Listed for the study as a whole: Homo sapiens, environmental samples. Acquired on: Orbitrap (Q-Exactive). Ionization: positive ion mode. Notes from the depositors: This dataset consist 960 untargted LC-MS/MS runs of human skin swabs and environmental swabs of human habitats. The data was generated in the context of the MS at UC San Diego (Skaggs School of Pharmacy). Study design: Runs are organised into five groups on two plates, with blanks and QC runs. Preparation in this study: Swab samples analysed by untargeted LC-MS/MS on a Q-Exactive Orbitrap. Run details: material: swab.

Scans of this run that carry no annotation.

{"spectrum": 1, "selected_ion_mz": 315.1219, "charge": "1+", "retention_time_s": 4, "msms": {"105.0350": 153, "149.0597": 999, "150.0650": 132}}

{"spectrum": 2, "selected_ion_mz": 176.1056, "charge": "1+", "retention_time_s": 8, "msms": {"82.0532": 351, "83.0612": 52, "86.0248": 49, "88.0222": 274, "94.0539": 242, "95.0617": 63, "108.0698": 166, "120.0570": 80, "133.1021": 46, "134.0713": 447, "135.0792": 999, "149.0615": 53, "149.0972": 55, "150.0562": 56, "176.1055": 739}}

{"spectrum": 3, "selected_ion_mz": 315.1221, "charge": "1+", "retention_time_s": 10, "msms": {"105.0351": 206, "149.0598": 999, "150.0654": 113}}

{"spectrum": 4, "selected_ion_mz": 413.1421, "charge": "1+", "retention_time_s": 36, "msms": {"84.0820": 36, "86.0977": 42, "120.0810": 788, "121.0858": 104, "129.1040": 89, "136.0507": 211, "136.0775": 77, "166.0862": 823, "167.0916": 59, "222.0466": 78, "246.1266": 39, "251.0930": 154, "282.1451": 139, "413.1415": 999}}

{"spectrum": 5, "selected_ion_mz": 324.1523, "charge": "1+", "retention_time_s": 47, "msms": {"85.0298": 50, "192.0767": 253, "213.1261": 45, "223.1088": 44, "280.0986": 57, "280.1265": 999, "281.1298": 160, "324.1527": 345}}

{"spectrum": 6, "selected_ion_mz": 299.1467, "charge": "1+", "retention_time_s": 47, "msms": {"84.0457": 234, "84.0820": 261, "86.0978": 757, "87.0451": 150, "89.0608": 209, "95.0501": 151, "99.0453": 251, "101.0608": 172, "110.0725": 216, "116.0723": 937, "117.0752": 170, "129.1033": 265, "133.0874": 187, "136.0771": 179, "139.0398": 263, "151.0403": 276, "155.0719": 159, "155.0834": 450, "167.0725": 550, "173.0141": 193, "181.0522": 534, "183.1505": 343, "185.0508": 156, "187.0307": 631, "187.1076": 999, "189.0090": 151, "194.9457": 155, "204.0653": 381, "205.0395": 280, "211.1467": 240, "241.1092": 514, "255.0578": 510, "273.0685": 213, "281.1416": 565, "282.1418": 204, "283.1715": 628}}

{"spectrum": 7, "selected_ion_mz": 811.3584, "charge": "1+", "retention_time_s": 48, "msms": {"110.0716": 999, "111.0760": 64, "143.0822": 42, "171.0789": 56, "239.1182": 102, "249.1017": 65, "267.1091": 112, "413.1871": 59, "508.2519": 130, "536.2571": 82, "665.2852": 100, "811.3554": 339}}

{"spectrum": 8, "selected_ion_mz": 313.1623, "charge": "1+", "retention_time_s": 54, "msms": {"84.0821": 56, "105.0339": 146, "149.0596": 999, "313.1669": 723}}

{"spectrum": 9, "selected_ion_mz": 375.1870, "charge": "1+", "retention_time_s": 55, "msms": {"84.0449": 785, "84.0816": 62, "86.0978": 999, "88.0408": 249, "102.0564": 248, "113.0730": 58, "116.0716": 74, "118.0879": 267, "120.0822": 59, "123.0449": 69, "129.0672": 67, "129.1033": 131, "130.0508": 78, "132.1037": 437, "133.0623": 255, "137.0616": 70, "147.0773": 110, "149.0603": 51, "181.0628": 129, "187.1104": 84, "191.1050": 66, "192.0825": 54, "198.0894": 86, "199.0742": 56, "199.2339": 57, "200.1044": 74, "201.1248": 189, "209.0588": 94, "216.1016": 70, "226.0856": 330, "233.0728": 69, "233.1381": 65, "244.0930": 429, "294.1501": 243, "357.1786": 96, "358.1693": 58}}

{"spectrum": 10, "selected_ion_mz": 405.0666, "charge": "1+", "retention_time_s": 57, "msms": {"99.0081": 98, "173.0471": 168, "199.0640": 350, "217.0746": 629, "218.0784": 54, "227.0588": 161, "235.0889": 68, "245.0694": 999, "246.0730": 129, "263.0797": 160, "323.1586": 41, "341.1632": 67, "359.1737": 92}}

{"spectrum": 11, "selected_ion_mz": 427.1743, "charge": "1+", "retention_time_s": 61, "msms": {"199.0673": 121, "217.0748": 198, "245.0725": 44, "257.0848": 150, "267.0656": 210, "275.0954": 47, "285.0752": 709, "286.0835": 115, "303.0919": 185, "325.1105": 52, "339.1243": 76, "343.1201": 42, "361.0788": 50, "391.1570": 75, "409.1647": 999, "410.1684": 226, "427.1751": 375}}

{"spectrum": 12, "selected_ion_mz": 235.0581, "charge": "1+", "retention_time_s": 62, "msms": {"84.0457": 111, "84.0818": 40, "86.0975": 113, "95.0506": 107, "95.0868": 45, "109.0657": 73, "110.0725": 45, "117.9989": 55, "120.0810": 746, "132.0821": 86, "155.1086": 128, "166.0862": 999, "177.0563": 42, "179.1077": 49, "189.0463": 316, "199.0992": 48, "207.0565": 149, "213.9259": 157, "217.0773": 57, "235.0583": 381}}

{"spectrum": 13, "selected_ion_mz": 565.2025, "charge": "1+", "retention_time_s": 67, "msms": {"146.0600": 202, "188.0705": 999, "189.0740": 134, "205.0970": 301, "206.1005": 42}}

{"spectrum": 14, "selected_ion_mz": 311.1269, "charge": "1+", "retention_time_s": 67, "msms": {"84.9602": 129, "188.0593": 70, "198.0467": 145, "216.0542": 999, "217.0608": 84, "234.0648": 254}}

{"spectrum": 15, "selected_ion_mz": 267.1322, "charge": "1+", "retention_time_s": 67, "msms": {"75.0640": 53, "84.0457": 43, "120.0810": 616, "121.0846": 64, "166.0862": 999, "167.0899": 120, "203.1208": 43, "209.0820": 47, "221.1287": 156, "249.1246": 90}}

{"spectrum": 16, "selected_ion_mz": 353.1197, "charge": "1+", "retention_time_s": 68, "msms": {"84.0823": 17, "85.0298": 11, "86.0977": 20, "110.0724": 14, "114.0928": 48, "120.0824": 77, "136.0768": 46, "158.0979": 12, "185.0446": 15, "187.8417": 14, "216.0575": 25, "230.1433": 20, "241.1083": 15, "261.9047": 16, "308.9014": 18, "353.1203": 999}}

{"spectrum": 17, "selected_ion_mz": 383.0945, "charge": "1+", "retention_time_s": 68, "msms": {"86.0977": 58, "114.0924": 69, "120.0825": 148, "129.1038": 147, "130.0272": 31, "140.0690": 101, "185.0437": 104, "190.1460": 51, "221.0451": 73, "232.1111": 55, "235.1097": 41, "369.0869": 52, "383.0936": 999}}

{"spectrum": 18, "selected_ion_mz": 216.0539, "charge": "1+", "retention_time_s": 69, "msms": {"81.0712": 73, "84.9602": 494, "85.0294": 32, "86.0975": 32, "93.0712": 34, "95.0506": 96, "95.0867": 33, "97.0658": 31, "99.0454": 27, "102.9719": 63, "107.0872": 67, "109.0657": 42, "111.0448": 27, "111.0816": 29, "120.9820": 24, "123.0819": 26, "125.0981": 72, "135.0823": 73, "139.0764": 26, "151.0771": 58, "153.0909": 126, "155.0722": 79, "155.1081": 26, "181.0883": 81, "188.0622": 202, "189.0458": 24, "192.0826": 31, "192.9499": 24, "193.9492": 29, "194.0783": 53, "194.9433": 414, "197.1190": 26, "198.0463": 129, "199.0978": 27, "206.0731": 77, "216.0542": 999}}

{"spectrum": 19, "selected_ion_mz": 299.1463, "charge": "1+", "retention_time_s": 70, "msms": {"81.0709": 14, "84.0821": 24, "86.0979": 84, "89.0609": 21, "93.0713": 13, "95.0501": 12, "97.0658": 10, "99.0451": 19, "100.0761": 93, "107.0867": 12, "109.0656": 11, "114.0929": 46, "116.0716": 11, "123.0437": 11, "123.1184": 17, "127.0763": 10, "136.0528": 18, "136.0635": 78, "141.1033": 26, "182.1549": 12, "229.1562": 24, "240.9132": 11, "241.1081": 15, "270.1731": 38, "281.1422": 70, "282.1433": 20, "299.1459": 999}}

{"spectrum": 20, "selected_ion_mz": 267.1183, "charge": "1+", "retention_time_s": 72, "msms": {"81.0709": 22, "84.0818": 24, "86.0975": 21, "89.0607": 18, "93.0713": 16, "95.0502": 13, "95.0867": 21, "97.0660": 16, "99.0454": 48, "99.0819": 52, "109.0660": 22, "110.0723": 14, "111.0823": 17, "120.0822": 52, "123.0817": 22, "127.0763": 14, "129.1036": 16, "136.0628": 16, "145.1025": 13, "147.0814": 13, "149.0611": 16, "153.0928": 18, "162.0921": 14, "165.0925": 14, "166.0878": 63, "193.0195": 39, "209.0821": 59, "209.1186": 28, "211.0307": 49, "215.0601": 15, "239.0429": 15, "244.8885": 19, "249.0262": 17, "249.1141": 16, "251.1292": 22, "267.1198": 999}}

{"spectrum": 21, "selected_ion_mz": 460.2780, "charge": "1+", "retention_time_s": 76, "msms": {"86.0970": 999, "87.0564": 53, "130.0515": 145, "199.0737": 123, "199.1805": 472, "216.0978": 476, "217.0821": 350, "227.1787": 187, "234.1084": 290}}

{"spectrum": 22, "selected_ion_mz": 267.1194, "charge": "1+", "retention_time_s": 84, "msms": {"81.0710": 20, "84.0823": 8, "84.9607": 8, "86.0979": 27, "91.0556": 11, "95.0503": 12, "95.0867": 11, "97.0660": 11, "99.0452": 12, "109.0661": 12, "110.0727": 8, "111.0815": 10, "120.0822": 21, "121.0664": 9, "123.0816": 9, "125.0609": 18, "129.1035": 9, "135.0818": 10, "136.0775": 140, "139.0405": 13, "181.0194": 33, "191.1086": 8, "197.0135": 8, "199.0277": 62, "209.0129": 40, "209.0787": 55, "209.1192": 10, "220.9087": 9, "227.0264": 44, "244.8883": 10, "245.0147": 25, "249.1142": 10, "249.1514": 9, "250.1127": 8, "251.1292": 22, "267.1200": 999}}

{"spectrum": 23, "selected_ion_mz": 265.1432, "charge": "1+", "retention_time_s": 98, "msms": {"86.0969": 241, "93.0703": 242, "95.0495": 363, "105.0702": 375, "109.0650": 357, "111.0443": 323, "113.0600": 226, "119.0857": 566, "120.0821": 200, "121.0650": 348, "123.0806": 235, "131.0856": 302, "135.0804": 847, "137.0962": 196, "139.0391": 208, "145.1011": 287, "147.0802": 389, "157.1010": 246, "159.0804": 407, "159.1167": 532, "161.0959": 495, "165.0910": 512, "173.0960": 299, "173.1324": 246, "175.0753": 999, "175.1141": 532, "187.1117": 605, "189.0909": 225, "189.1273": 246, "193.0883": 278, "201.1272": 516, "203.1065": 653, "211.1117": 288, "217.1222": 343, "229.1223": 442, "247.1324": 673}}

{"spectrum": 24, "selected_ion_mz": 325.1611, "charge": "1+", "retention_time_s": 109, "msms": {"81.0708": 6, "84.0454": 5, "84.0823": 17, "86.0978": 29, "89.0605": 9, "99.0453": 6, "107.0867": 6, "109.0660": 7, "110.0725": 14, "111.0818": 5, "116.0718": 5, "120.0823": 21, "123.0453": 14, "123.0815": 7, "125.0607": 6, "125.0970": 9, "129.1042": 20, "136.0768": 6, "137.0614": 21, "139.0404": 20, "139.0764": 6, "149.0976": 6, "151.0768": 7, "181.0498": 43, "183.1508": 5, "185.0830": 6, "267.1250": 14, "268.0734": 7, "280.1666": 24, "307.1183": 15, "307.1508": 100, "308.1596": 17, "309.0787": 11, "309.1376": 6, "309.1720": 21, "325.1616": 999}}

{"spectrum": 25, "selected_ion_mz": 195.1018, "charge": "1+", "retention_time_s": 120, "msms": {"79.0548": 168, "81.0705": 199, "89.0602": 286, "91.0548": 160, "93.0703": 287, "95.0496": 401, "95.0860": 251, "97.0651": 190, "99.0444": 265, "105.0702": 223, "107.0494": 742, "107.0858": 326, "109.0651": 393, "109.1016": 154, "119.0857": 213, "121.0651": 158, "121.1028": 165, "123.0805": 296, "125.0599": 232, "131.0872": 194, "133.1029": 155, "135.0442": 257, "135.0804": 583, "137.0597": 319, "137.0960": 360, "139.0756": 149, "149.0980": 327, "151.0387": 474, "151.0755": 526, "153.0910": 188, "163.0753": 439, "167.0702": 383, "177.0933": 181, "179.0702": 483, "179.1091": 256, "195.1040": 999}}

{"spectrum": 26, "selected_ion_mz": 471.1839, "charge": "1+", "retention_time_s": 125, "msms": {"84.0819": 7, "86.0970": 27, "95.0117": 12, "110.0728": 9, "112.0149": 9, "113.0213": 18, "129.1040": 10, "181.0515": 8, "185.0447": 29, "201.0401": 11, "203.0523": 17, "219.0661": 17, "234.0651": 8, "234.0861": 153, "235.0913": 34, "259.0784": 56, "260.0862": 9, "277.1049": 22, "309.1354": 9, "323.1225": 10, "425.1539": 7, "440.1727": 15, "441.1721": 45, "442.1846": 14, "471.1833": 999}}

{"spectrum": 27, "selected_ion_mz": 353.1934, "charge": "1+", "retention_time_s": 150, "msms": {"81.0704": 29, "85.0298": 19, "85.0662": 19, "86.0977": 20, "93.0712": 24, "95.0506": 35, "97.0662": 22, "99.0445": 38, "101.0611": 19, "105.0712": 20, "107.0860": 29, "109.0651": 41, "111.0821": 24, "121.0665": 21, "121.1029": 18, "123.0452": 24, "123.0820": 29, "125.0977": 22, "127.0772": 20, "133.1029": 37, "135.0803": 29, "137.0615": 19, "137.0961": 32, "139.0772": 18, "149.0980": 24, "151.0771": 24, "163.0773": 21, "163.1138": 19, "179.1094": 19, "181.0493": 43, "203.0371": 22, "295.1567": 28, "317.1787": 21, "335.1892": 42, "337.1692": 28, "353.1932": 999}}

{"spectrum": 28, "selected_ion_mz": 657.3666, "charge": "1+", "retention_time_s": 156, "msms": {"81.0347": 7, "85.0296": 9, "86.0978": 30, "120.0819": 9, "123.0449": 7, "133.0664": 23, "137.0614": 108, "151.0409": 79, "151.0771": 9, "152.0437": 11, "163.0751": 45, "181.0494": 161, "182.0530": 36, "183.0568": 7, "184.0748": 12, "207.1151": 11, "235.1109": 8, "267.1603": 22, "295.1357": 7, "297.1164": 7, "299.1533": 22, "327.1637": 8, "328.1665": 7, "657.3661": 999}}

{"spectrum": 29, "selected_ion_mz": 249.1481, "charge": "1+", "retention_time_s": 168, "msms": {"81.0704": 160, "85.0653": 134, "93.0703": 216, "95.0496": 139, "95.0859": 120, "99.0445": 239, "105.0702": 159, "107.0857": 215, "109.0650": 265, "111.0807": 147, "119.0858": 163, "121.0648": 150, "123.0806": 242, "125.0964": 234, "127.0755": 112, "131.0872": 192, "133.1012": 227, "135.0804": 194, "145.1013": 204, "147.1187": 121, "149.0960": 241, "159.0803": 193, "161.0963": 130, "163.1115": 180, "171.1167": 122, "173.0959": 169, "175.1115": 128, "187.0755": 163, "189.1272": 223, "191.1060": 323, "227.0587": 166, "231.1025": 110, "231.1377": 276, "233.1536": 175, "245.0692": 286, "249.1510": 999}}

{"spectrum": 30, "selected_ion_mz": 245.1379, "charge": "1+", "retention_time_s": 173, "msms": {"79.0557": 260, "81.0714": 219, "93.0715": 285, "95.0872": 174, "97.0664": 151, "97.1029": 82, "107.0509": 106, "107.0873": 227, "109.1030": 192, "111.1186": 165, "119.0874": 169, "121.1030": 999, "122.1065": 119, "124.0888": 286, "125.0615": 135, "125.0980": 209, "135.0825": 129, "135.1188": 343, "139.0773": 79, "139.1138": 526, "143.0724": 296, "145.1034": 238, "149.0985": 98, "151.1118": 105, "153.0934": 91, "163.1141": 575, "164.1178": 78, "173.0987": 80, "178.1204": 87, "181.1251": 213, "185.1201": 190, "189.1155": 97, "191.1098": 101, "205.1313": 412, "227.1316": 506, "228.1353": 80}}

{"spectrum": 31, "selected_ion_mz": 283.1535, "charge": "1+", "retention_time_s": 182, "msms": {"81.0705": 154, "85.0290": 154, "93.0703": 188, "95.0496": 314, "95.0860": 251, "97.0652": 195, "99.0445": 724, "101.0601": 342, "107.0859": 203, "109.0651": 205, "109.1016": 149, "111.0807": 200, "119.0858": 179, "121.0287": 277, "121.1014": 155, "123.0807": 164, "125.0598": 180, "127.1120": 143, "137.0961": 288, "145.1011": 154, "149.0961": 157, "155.1067": 155, "159.1169": 139, "161.0963": 150, "163.1116": 190, "187.1117": 153, "191.1064": 183, "205.1222": 444, "223.1328": 722, "231.1376": 211, "247.1366": 576, "248.1366": 141, "249.1487": 176, "265.1432": 999, "266.1468": 247, "283.1514": 989}}

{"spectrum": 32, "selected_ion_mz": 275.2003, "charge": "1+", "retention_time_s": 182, "msms": {"81.0705": 411, "85.0654": 310, "93.0703": 425, "95.0496": 215, "95.0860": 474, "97.0653": 345, "99.0444": 550, "105.0703": 265, "107.0507": 223, "107.0858": 567, "109.0652": 365, "109.1015": 742, "119.0857": 478, "121.1014": 570, "123.0806": 650, "125.0598": 481, "125.0963": 404, "131.0857": 228, "133.1012": 483, "135.0804": 682, "135.1169": 469, "137.0963": 319, "139.1117": 436, "145.1012": 366, "147.1167": 692, "149.0961": 999, "157.1012": 230, "159.1190": 362, "171.1169": 235, "173.1351": 216, "175.1481": 270, "189.1275": 371, "199.1483": 268, "203.1304": 316, "241.1429": 550, "257.1940": 313}}

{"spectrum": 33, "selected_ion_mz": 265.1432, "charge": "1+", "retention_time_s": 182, "msms": {"81.0704": 177, "85.0653": 214, "93.0703": 285, "95.0496": 308, "95.0860": 210, "97.0653": 176, "99.0445": 421, "101.0601": 170, "105.0702": 213, "107.0860": 255, "109.0651": 314, "111.0442": 184, "119.0858": 239, "121.0650": 205, "121.1014": 207, "123.0806": 279, "125.0961": 189, "131.0855": 170, "133.1029": 205, "135.0805": 226, "145.1012": 232, "147.0806": 189, "149.0961": 205, "159.1167": 189, "161.0960": 257, "163.1120": 177, "167.1065": 201, "189.1273": 225, "191.1064": 308, "205.1223": 184, "209.1176": 231, "231.1375": 335, "233.1147": 321, "247.1324": 225, "249.1482": 392, "265.1419": 999}}

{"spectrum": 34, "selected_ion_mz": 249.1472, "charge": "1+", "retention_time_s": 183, "msms": {"81.0705": 149, "85.0653": 181, "93.0704": 159, "95.0498": 120, "95.0860": 147, "99.0445": 210, "105.0703": 162, "107.0859": 194, "109.0651": 191, "111.0807": 110, "119.0858": 139, "121.0650": 137, "121.1013": 179, "123.0808": 173, "131.0856": 223, "133.1029": 151, "135.0806": 145, "145.1012": 266, "147.0807": 110, "147.1169": 135, "149.0980": 137, "157.1011": 100, "159.0806": 215, "161.0962": 128, "163.1116": 126, "171.1165": 115, "173.0984": 186, "173.1330": 117, "175.1140": 122, "187.0754": 143, "189.0919": 113, "189.1273": 152, "191.1066": 243, "231.1382": 171, "233.1534": 161, "249.1504": 999}}

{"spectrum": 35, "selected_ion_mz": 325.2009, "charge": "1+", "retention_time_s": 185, "msms": {"81.0704": 335, "83.0497": 275, "85.0653": 309, "93.0704": 391, "95.0496": 348, "95.0860": 343, "97.0652": 322, "99.0444": 999, "107.0858": 553, "109.0651": 638, "109.1015": 287, "111.0808": 317, "119.0856": 294, "121.0650": 251, "121.1015": 310, "123.0805": 532, "125.0598": 269, "125.0963": 685, "127.0754": 409, "133.1011": 253, "135.0806": 398, "137.0597": 308, "137.0977": 301, "145.1013": 249, "149.0960": 270, "151.1118": 261, "153.0909": 344, "163.0752": 281, "163.1117": 320, "165.0911": 345, "183.1016": 289, "205.1221": 373, "223.1326": 300, "289.1842": 389, "307.1952": 469, "325.2038": 700}}

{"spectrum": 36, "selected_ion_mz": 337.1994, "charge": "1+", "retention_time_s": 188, "msms": {"81.0704": 37, "85.0662": 30, "93.0704": 39, "95.0494": 45, "95.0860": 40, "97.0662": 30, "99.0444": 67, "107.0858": 52, "109.0651": 63, "109.1015": 28, "111.0820": 43, "119.0860": 29, "121.0663": 24, "121.1028": 25, "123.0806": 55, "125.0599": 32, "125.0962": 47, "127.0756": 35, "133.1012": 31, "135.0807": 39, "137.0613": 24, "137.0963": 31, "145.1015": 30, "147.1167": 24, "149.0980": 38, "151.0755": 33, "153.0931": 39, "155.1087": 23, "161.0981": 23, "165.0933": 34, "167.1067": 26, "175.1141": 23, "296.1219": 25, "319.1939": 34, "321.1737": 26, "337.1979": 999}}

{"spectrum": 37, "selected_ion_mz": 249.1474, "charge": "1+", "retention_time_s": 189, "msms": {"81.0705": 148, "85.0653": 216, "93.0703": 217, "95.0505": 126, "95.0860": 188, "99.0444": 210, "105.0713": 181, "107.0858": 166, "109.0651": 244, "109.1027": 95, "111.0807": 119, "113.0612": 96, "119.0857": 147, "121.0664": 122, "121.1013": 97, "123.0805": 177, "125.0968": 102, "131.0856": 149, "133.1011": 200, "135.0804": 172, "145.1012": 189, "147.1186": 116, "149.0961": 147, "151.1116": 101, "157.1032": 105, "159.0802": 91, "163.1117": 121, "171.1164": 99, "173.0960": 100, "175.1115": 172, "189.1302": 138, "191.1062": 172, "231.1379": 129, "233.0814": 100, "233.1535": 154, "249.1503": 999}}

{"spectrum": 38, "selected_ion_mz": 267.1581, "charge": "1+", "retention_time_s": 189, "msms": {"81.0704": 202, "85.0653": 171, "93.0703": 207, "95.0496": 192, "95.0859": 241, "99.0444": 300, "105.0338": 202, "105.0702": 188, "107.0859": 262, "109.0650": 243, "119.0856": 223, "121.1013": 199, "123.0806": 366, "123.1169": 207, "133.1029": 166, "135.0806": 182, "137.0960": 177, "145.1011": 217, "149.0960": 199, "151.0752": 503, "152.0832": 395, "163.1116": 196, "165.0910": 179, "166.0623": 300, "178.0985": 171, "179.1064": 259, "183.1015": 531, "191.1064": 223, "209.1171": 291, "210.0885": 202, "231.1378": 221, "233.1533": 282, "245.0693": 248, "249.1482": 318, "251.1634": 184, "267.1563": 999}}

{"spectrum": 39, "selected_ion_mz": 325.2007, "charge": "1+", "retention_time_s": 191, "msms": {"81.0704": 294, "93.0703": 328, "95.0496": 353, "95.0860": 374, "97.0651": 294, "99.0445": 728, "99.0808": 321, "105.0702": 247, "107.0858": 499, "109.0651": 519, "109.1015": 254, "111.0820": 250, "119.0856": 285, "121.0649": 336, "121.1014": 295, "123.0807": 505, "125.0599": 246, "125.0962": 457, "127.1118": 314, "133.1013": 253, "135.0805": 406, "137.0596": 750, "137.0960": 264, "145.1012": 255, "149.0961": 265, "151.0751": 262, "153.0910": 295, "155.1085": 260, "163.0754": 538, "163.1117": 261, "165.0932": 272, "181.0497": 316, "251.1615": 621, "289.1845": 329, "307.1951": 323, "325.2039": 999}}

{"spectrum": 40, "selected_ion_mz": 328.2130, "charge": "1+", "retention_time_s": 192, "msms": {"81.0704": 651, "83.0497": 437, "85.0653": 481, "93.0702": 730, "95.0506": 540, "95.0860": 922, "97.0652": 528, "99.0445": 999, "107.0858": 795, "109.0662": 588, "109.1014": 449, "111.0820": 448, "119.0858": 401, "121.1014": 470, "123.0806": 789, "125.0599": 452, "125.0962": 818, "127.0755": 823, "127.1119": 457, "133.1029": 372, "135.0805": 522, "137.0599": 878, "137.0960": 370, "139.0755": 368, "141.0910": 418, "147.1166": 367, "149.0961": 493, "153.0914": 525, "155.1088": 416, "163.0751": 546, "163.1116": 396, "167.1069": 441, "177.0545": 437, "183.1017": 413, "209.1171": 405, "265.1475": 643}}
